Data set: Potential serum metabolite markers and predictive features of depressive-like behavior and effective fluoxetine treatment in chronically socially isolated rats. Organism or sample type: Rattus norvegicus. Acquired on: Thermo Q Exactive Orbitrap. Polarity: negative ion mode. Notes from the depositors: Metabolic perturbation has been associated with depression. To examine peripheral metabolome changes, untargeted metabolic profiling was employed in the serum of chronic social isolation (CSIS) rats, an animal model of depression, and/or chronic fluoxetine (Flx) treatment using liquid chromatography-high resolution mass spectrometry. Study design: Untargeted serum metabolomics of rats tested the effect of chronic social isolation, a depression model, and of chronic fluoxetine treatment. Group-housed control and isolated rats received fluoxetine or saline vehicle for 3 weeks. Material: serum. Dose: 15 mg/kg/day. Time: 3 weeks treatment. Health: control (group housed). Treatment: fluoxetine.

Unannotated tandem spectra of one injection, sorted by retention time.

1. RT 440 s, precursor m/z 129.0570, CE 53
Intense: m/z 121.036	98.131	88.939	85.066	56.998

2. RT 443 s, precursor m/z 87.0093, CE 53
Intense: m/z 87.010	64.319
Moderate: m/z 82.382	67.292

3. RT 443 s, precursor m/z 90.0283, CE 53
Intense: m/z 90.028
Faint: m/z 72.257	65.351	50.911

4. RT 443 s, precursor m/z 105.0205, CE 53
Intense: m/z 105.021	75.009	72.993
Moderate: m/z 59.014

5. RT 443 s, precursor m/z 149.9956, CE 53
Intense: m/z 149.996	106.006	91.976	71.072	51.920

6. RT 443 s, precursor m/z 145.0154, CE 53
Intense: m/z 124.378	101.026	91.975	83.051	72.384	67.155	63.575	58.526	53.668

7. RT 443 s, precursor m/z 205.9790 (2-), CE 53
Intense: m/z 253.047	252.043	166.503	87.009	81.954	79.958
Moderate: m/z 254.046	251.036	223.042	195.046	167.001	166.001	91.973	91.020	81.962	80.917	73.030	71.014

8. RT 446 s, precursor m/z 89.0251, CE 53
Intense: m/z 89.025
Faint: m/z 87.009	71.014

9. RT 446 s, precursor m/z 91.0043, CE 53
Intense: m/z 65.405	54.550

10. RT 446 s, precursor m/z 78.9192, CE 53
Intense: m/z 78.919

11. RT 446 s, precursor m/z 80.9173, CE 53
Intense: m/z 80.917

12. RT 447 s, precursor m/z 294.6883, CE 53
Intense: m/z 294.687	80.917	78.919
Faint: m/z 273.127	131.002	91.973	61.936
